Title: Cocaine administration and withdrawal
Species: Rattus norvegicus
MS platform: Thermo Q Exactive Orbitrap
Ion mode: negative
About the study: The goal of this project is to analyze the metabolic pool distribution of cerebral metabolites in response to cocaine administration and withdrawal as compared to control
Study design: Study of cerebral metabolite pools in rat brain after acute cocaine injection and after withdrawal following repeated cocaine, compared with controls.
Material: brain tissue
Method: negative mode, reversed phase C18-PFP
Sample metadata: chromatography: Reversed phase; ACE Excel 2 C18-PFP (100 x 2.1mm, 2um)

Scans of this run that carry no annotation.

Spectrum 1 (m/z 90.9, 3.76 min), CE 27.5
# TALL
90.9
# SHORT
59.0	70.9	88.9

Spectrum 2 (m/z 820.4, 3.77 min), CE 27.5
# TALL
465.3
# MEDIUM
466.3	468.3	802.5	803.4
# SHORT
469.3	581.3	674.3	776.0	798.2

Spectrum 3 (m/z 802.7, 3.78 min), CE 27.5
# TALL
757.8	768.5	769.2	775.6	786.7
# MEDIUM
764.1	791.1
# SHORT
708.8	753.7	776.7

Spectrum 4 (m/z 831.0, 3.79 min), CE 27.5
# TALL
786.3	797.4	815.4
# SHORT
775.5	787.1	792.9	811.0	814.8	819.6	820.3

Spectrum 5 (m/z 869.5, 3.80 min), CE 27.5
# TALL
738.4
# MEDIUM
739.4
# SHORT
522.3	618.4	659.5	694.6

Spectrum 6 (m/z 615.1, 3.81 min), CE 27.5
# TALL
581.6
# MEDIUM
599.3	604.0
# SHORT
423.4	487.5	570.6	576.9	582.6	600.2	601.6

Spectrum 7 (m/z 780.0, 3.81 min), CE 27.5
# TALL
764.6
# MEDIUM
735.5	760.2
# SHORT
731.4	736.2	746.5	753.1	757.8	766.4	768.7

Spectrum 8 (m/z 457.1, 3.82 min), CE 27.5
# TALL
345.1	375.2	377.2
# MEDIUM
313.1	343.2	346.1	376.3	378.2
# SHORT
311.2	344.4

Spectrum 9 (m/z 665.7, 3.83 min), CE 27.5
# TALL
632.6
# SHORT
487.3	628.0	649.4	652.1

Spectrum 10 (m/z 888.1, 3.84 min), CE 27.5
# TALL
843.5
# MEDIUM
487.5	825.7	837.6	869.8	875.6
# SHORT
833.3	865.8	870.6	871.6

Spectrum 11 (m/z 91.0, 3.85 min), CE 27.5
# TALL
90.9
# SHORT
59.0	70.9	89.0

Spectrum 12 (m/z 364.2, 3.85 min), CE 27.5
# TALL
332.1
# MEDIUM
127.0	235.0	256.1	288.1	289.2	305.1	349.1
# SHORT
320.1	333.1

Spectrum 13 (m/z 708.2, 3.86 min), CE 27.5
# TALL
581.5
# MEDIUM
566.4	572.5	597.3	632.2	648.3	661.4	696.4
# SHORT
582.4	684.8

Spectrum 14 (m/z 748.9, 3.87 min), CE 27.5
# TALL
662.9
# MEDIUM
664.0
# SHORT
421.5	431.7	441.8	648.4	654.5	702.3	715.1	715.9

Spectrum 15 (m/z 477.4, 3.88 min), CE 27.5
# TALL
391.3	415.2
# MEDIUM
392.3	416.3	459.3
# SHORT
233.2	314.2	343.5	433.4	460.3

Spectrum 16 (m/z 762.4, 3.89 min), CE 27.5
# TALL
747.1
# MEDIUM
739.1	739.9	742.4	743.7	744.4	750.4	751.4	752.6	753.5

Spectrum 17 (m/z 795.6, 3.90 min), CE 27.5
# TALL
755.7	756.5
# MEDIUM
715.0	741.0	741.7	780.2	781.4	783.2	784.1	785.9

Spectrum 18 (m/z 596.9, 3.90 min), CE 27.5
# TALL
585.8
# MEDIUM
578.5	584.8
# SHORT
423.5	563.6	573.9	577.2	580.2	581.4	586.7

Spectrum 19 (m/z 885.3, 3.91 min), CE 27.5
# TALL
825.4	851.5
# MEDIUM
708.6	774.1	775.5	796.4	829.7	847.2
# SHORT
766.4	852.5

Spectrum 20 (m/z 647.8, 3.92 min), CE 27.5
# TALL
635.7
# MEDIUM
606.8	614.2	628.2	631.4
# SHORT
592.5	602.2	609.8	618.9	634.3

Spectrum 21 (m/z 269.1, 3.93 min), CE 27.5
# TALL
225.0
# SHORT
181.1

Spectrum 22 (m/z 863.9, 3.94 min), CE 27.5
# TALL
847.7	848.3	853.6
# MEDIUM
764.0	809.4	837.8	841.8	843.6	844.4	854.5

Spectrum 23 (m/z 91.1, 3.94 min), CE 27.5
# TALL
91.0
# SHORT
59.0	70.9	88.9

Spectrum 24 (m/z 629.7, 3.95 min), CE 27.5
# TALL
596.8	611.3	613.8	614.7	616.4	617.6
# MEDIUM
593.5	599.5	602.9	620.6

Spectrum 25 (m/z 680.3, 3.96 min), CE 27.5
# TALL
669.3
# SHORT
423.4	661.8	670.4

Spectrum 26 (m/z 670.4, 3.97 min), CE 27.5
# TALL
482.4	637.4	643.5	651.4
# MEDIUM
483.4	639.9	654.5	655.1	657.0	658.3

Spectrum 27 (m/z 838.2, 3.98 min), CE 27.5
# TALL
818.6	821.6	823.0	825.9
# MEDIUM
770.9	775.2	782.6	797.0	823.8
# SHORT
804.6

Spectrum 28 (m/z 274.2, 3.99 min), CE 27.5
# TALL
230.1
# SHORT
200.1	231.3

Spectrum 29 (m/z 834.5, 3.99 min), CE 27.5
# TALL
790.3	800.6	808.1	817.8	819.0	823.5
# MEDIUM
760.6	789.5	813.9	824.5

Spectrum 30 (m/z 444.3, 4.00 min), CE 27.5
# TALL
315.2	400.3	426.2
# MEDIUM
127.9	225.1	314.2	316.3	382.2	401.4	427.1

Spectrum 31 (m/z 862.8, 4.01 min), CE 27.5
# TALL
818.2
# MEDIUM
487.3	766.3	788.1	819.0	839.4	844.6	845.5	846.7	850.7

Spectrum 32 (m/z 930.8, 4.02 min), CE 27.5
# TALL
886.1
# MEDIUM
487.4	880.2	887.0	889.8	890.6	912.5	918.5
# SHORT
876.2	914.2

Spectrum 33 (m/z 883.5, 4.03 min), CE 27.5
# TALL
752.4
# MEDIUM
753.5
# SHORT
461.4	536.4	632.4	673.4	708.5

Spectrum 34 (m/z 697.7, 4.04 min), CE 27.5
# TALL
664.4
# MEDIUM
665.1
# SHORT
472.1	487.2	632.3	659.8	678.0	681.2	683.4	684.2

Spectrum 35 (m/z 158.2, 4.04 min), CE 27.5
# TALL
158.1

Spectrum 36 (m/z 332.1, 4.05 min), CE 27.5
# TALL
245.1
# SHORT
120.0	167.1	211.0	246.1

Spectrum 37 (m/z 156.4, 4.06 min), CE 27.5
# TALL
156.5
# SHORT
71.0	85.0	110.9	113.1	124.9	128.9	137.0	140.8

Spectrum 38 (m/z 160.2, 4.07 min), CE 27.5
# TALL
159.1
# MEDIUM
160.1

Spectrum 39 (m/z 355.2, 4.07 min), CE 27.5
# TALL
311.1
# MEDIUM
237.1
# SHORT
193.2	267.3

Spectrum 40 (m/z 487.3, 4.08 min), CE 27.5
# TALL
166.9	323.1	324.3	443.8	468.2	469.3	470.3
# MEDIUM
357.2	442.4	477.6

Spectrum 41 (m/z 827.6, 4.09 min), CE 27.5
# TALL
755.8	756.5
# MEDIUM
741.1	757.6	779.2
# SHORT
474.0	483.8	765.2	797.6	815.4

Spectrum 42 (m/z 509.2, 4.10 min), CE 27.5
# TALL
491.2
# MEDIUM
389.3	492.2
# SHORT
390.4	447.3	473.2	474.3

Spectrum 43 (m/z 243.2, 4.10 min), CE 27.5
# TALL
78.9
# SHORT
225.1

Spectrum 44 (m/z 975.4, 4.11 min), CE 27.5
# TALL
487.3
# MEDIUM
567.3

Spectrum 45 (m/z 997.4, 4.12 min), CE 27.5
# TALL
589.2
# MEDIUM
509.3
# SHORT
571.3	590.4

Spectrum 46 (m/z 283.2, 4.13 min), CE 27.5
# TALL
221.2	265.2
# SHORT
222.2	266.2

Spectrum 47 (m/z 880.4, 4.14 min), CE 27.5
# TALL
492.3	618.4	675.6
# MEDIUM
493.4	510.3	619.5	697.7	725.0	779.5	848.7

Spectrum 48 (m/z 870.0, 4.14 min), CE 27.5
# TALL
854.8	857.9
# MEDIUM
802.8	807.2	810.4	836.3	850.5	853.8	855.6	858.8

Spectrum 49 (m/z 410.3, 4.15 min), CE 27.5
# TALL
281.2	392.2
# MEDIUM
128.1	393.3
# SHORT
282.2	305.1	365.3	366.2	367.3	391.2

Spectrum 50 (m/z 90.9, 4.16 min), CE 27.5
# TALL
90.9
# SHORT
59.0	70.9	89.0

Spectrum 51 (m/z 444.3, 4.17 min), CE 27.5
# TALL
315.3	400.2	426.1
# MEDIUM
128.0	146.1	271.1	314.4	427.2
# SHORT
354.2	401.3

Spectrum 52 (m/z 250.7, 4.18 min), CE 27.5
# TALL
96.9
# MEDIUM
206.4	207.1	233.1	235.1
# SHORT
79.0	179.0	205.2	234.0	236.0

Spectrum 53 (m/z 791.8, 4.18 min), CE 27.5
# TALL
767.1	776.9
# MEDIUM
766.4
# SHORT
756.9	760.6	770.8	771.5	776.2

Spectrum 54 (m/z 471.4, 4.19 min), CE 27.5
# TALL
396.3	427.3
# MEDIUM
352.3	356.3	397.3	409.3	453.3
# SHORT
339.4	410.5	428.4

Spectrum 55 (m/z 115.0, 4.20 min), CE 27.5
# TALL
114.9
# SHORT
71.0	97.0

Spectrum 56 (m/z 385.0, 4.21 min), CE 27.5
# TALL
305.1
# MEDIUM
306.1

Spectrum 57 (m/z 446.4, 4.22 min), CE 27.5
# TALL
402.3	428.2
# MEDIUM
127.9	273.3	317.2	403.2	429.3
# SHORT
146.0	316.3	384.3

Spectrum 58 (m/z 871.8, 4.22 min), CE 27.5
# TALL
851.8	855.6	856.4	861.7
# MEDIUM
771.9	772.6	782.0	788.1	846.0	850.1

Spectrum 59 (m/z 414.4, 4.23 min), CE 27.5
# TALL
339.3	352.2	396.2
# MEDIUM
321.3	340.3	353.3	370.3	397.2
# SHORT
357.3	371.4

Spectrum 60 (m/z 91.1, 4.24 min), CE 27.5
# TALL
91.1
# SHORT
59.0	70.9	89.0

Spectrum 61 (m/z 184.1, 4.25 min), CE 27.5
# TALL
88.8	139.1	165.0
# MEDIUM
109.0	140.1	141.0
# SHORT
69.0	101.0	123.2	167.2

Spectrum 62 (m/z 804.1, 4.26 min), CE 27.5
# TALL
779.3	789.5
# MEDIUM
763.5	773.2	774.0	780.0	783.4	784.3	794.0
# SHORT
735.0

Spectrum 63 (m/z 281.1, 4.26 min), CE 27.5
# TALL
263.1

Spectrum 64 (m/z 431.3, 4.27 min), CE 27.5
# TALL
160.0
# MEDIUM
161.0	304.1	391.0
# SHORT
288.1	325.2	386.0	388.2	412.1	412.9

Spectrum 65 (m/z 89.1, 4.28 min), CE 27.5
# TALL
88.9
# SHORT
88.0

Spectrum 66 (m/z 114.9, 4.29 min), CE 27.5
# TALL
115.0
# SHORT
70.9	97.0

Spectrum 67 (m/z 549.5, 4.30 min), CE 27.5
# TALL
463.3	487.4
# MEDIUM
464.3	488.3	531.4	532.5
# SHORT
305.3	504.6	506.3	530.7

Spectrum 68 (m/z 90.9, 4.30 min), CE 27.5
# TALL
90.9
# SHORT
59.0	70.9	88.8

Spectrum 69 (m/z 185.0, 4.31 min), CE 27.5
# TALL
167.0
# MEDIUM
141.0	185.0
# SHORT
68.8	88.9	97.1	115.0	123.0	139.0	140.0

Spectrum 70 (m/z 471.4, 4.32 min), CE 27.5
# TALL
396.4	409.3	427.4
# MEDIUM
352.3	356.4	397.3	410.4	428.4	453.4	454.4

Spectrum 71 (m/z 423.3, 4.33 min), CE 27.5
# TALL
154.0	405.1
# MEDIUM
334.2	378.2	379.3	390.3	391.2	405.9	413.1
# SHORT
167.0

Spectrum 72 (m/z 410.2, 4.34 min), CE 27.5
# TALL
281.1
# MEDIUM
128.0	366.1
# SHORT
154.0	252.1	282.2	365.2	367.3	391.1	392.2

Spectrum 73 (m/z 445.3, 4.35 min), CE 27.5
# TALL
325.2	363.3	400.2	427.3
# MEDIUM
314.3	401.2	426.4	428.3
# SHORT
283.1	326.4

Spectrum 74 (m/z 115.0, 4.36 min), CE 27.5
# TALL
115.0
# SHORT
71.0	97.0

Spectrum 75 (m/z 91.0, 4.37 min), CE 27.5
# TALL
91.0
# SHORT
59.0	71.0	89.0

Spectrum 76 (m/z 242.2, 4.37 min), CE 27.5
# TALL
180.0
# MEDIUM
167.1	224.1
# SHORT
74.1	85.9	181.1	198.2	223.3	225.2	229.0

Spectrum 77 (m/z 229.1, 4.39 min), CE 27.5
# TALL
111.0
# MEDIUM
185.1	189.0
# SHORT
155.0	167.1	173.2	184.4	197.1	211.1

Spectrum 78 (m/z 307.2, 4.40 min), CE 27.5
# TALL
259.2	261.2
# MEDIUM
260.1	262.3	263.1
# SHORT
233.1	257.2	258.5	279.2	289.2

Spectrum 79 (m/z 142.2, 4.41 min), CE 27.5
# TALL
142.1
# SHORT
70.9	98.9	100.9	111.2	113.1	114.1	122.9	125.1	126.9

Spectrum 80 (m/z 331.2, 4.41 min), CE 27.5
# TALL
162.1	269.2	287.2
# MEDIUM
243.2	288.3	313.2
# SHORT
163.1	244.3	270.2	314.2

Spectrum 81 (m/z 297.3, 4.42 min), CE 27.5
# TALL
235.2	279.1
# MEDIUM
236.3
# SHORT
253.3	278.2	280.2

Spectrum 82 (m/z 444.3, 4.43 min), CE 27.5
# TALL
146.0	315.3	426.1
# MEDIUM
128.0	271.1	314.4	316.2	400.2	427.3
# SHORT
401.3

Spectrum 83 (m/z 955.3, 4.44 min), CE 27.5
# TALL
937.8
# SHORT
925.5	928.6	929.2	931.7	933.8	934.5	936.0	937.1	940.4

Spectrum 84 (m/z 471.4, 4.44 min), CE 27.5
# TALL
426.6	452.5	453.2	454.2
# MEDIUM
394.9	397.2	409.3	427.2	439.3	451.6

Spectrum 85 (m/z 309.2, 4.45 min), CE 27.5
# TALL
247.2	291.2
# MEDIUM
248.3
# SHORT
265.2	292.3

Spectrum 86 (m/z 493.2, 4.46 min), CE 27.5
# TALL
475.3
# MEDIUM
373.3	476.3
# SHORT
216.7	309.5	315.3	374.4	431.4	449.1	492.9

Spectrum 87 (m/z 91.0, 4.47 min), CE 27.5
# TALL
91.0
# SHORT
59.0	71.0	88.8

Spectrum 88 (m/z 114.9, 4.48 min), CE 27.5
# TALL
115.0
# SHORT
71.0	96.9

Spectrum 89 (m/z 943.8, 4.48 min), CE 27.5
# TALL
620.3
# MEDIUM
618.4	621.4	761.0	761.8	849.0	870.7
# SHORT
619.5	739.7	924.2

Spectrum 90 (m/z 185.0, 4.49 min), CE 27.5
# TALL
89.0	141.1	167.0
# MEDIUM
96.9	114.9	140.3	166.0	185.1
# SHORT
69.0	153.1

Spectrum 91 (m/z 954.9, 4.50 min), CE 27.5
# TALL
937.4
# MEDIUM
642.4	931.6
# SHORT
618.4	619.4	922.8	928.6	929.4	933.7	940.5

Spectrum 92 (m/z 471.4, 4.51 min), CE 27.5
# TALL
453.2
# MEDIUM
427.2	454.3
# SHORT
337.3	347.3	383.4	408.6	425.7	426.5	449.3

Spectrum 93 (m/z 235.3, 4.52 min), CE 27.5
# TALL
78.9
# MEDIUM
191.0	220.2
# SHORT
154.2	177.6	178.4	191.8	217.0

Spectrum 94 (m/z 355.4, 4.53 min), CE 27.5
# TALL
307.1	309.2	311.3	337.2
# MEDIUM
228.8	281.2	305.2	310.4	312.2	336.6

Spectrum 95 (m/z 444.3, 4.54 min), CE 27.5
# TALL
146.1	400.2	426.3
# MEDIUM
128.0	225.1	314.2	315.2	401.5	425.6	427.3

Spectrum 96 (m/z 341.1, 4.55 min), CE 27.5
# TALL
223.2
# MEDIUM
297.2
# SHORT
241.1	267.1	298.2	323.2

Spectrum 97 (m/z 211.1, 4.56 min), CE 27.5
# TALL
154.0
# MEDIUM
167.1

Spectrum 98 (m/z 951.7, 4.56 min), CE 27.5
# TALL
929.6	930.3
# SHORT
919.1	925.9	936.4

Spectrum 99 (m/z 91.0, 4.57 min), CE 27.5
# TALL
91.0
# SHORT
59.0	71.0	89.0

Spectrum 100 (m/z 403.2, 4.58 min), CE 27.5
# TALL
223.1
# MEDIUM
143.0	385.3
# SHORT
131.0	178.9	224.2	334.9	358.1	386.3	402.8
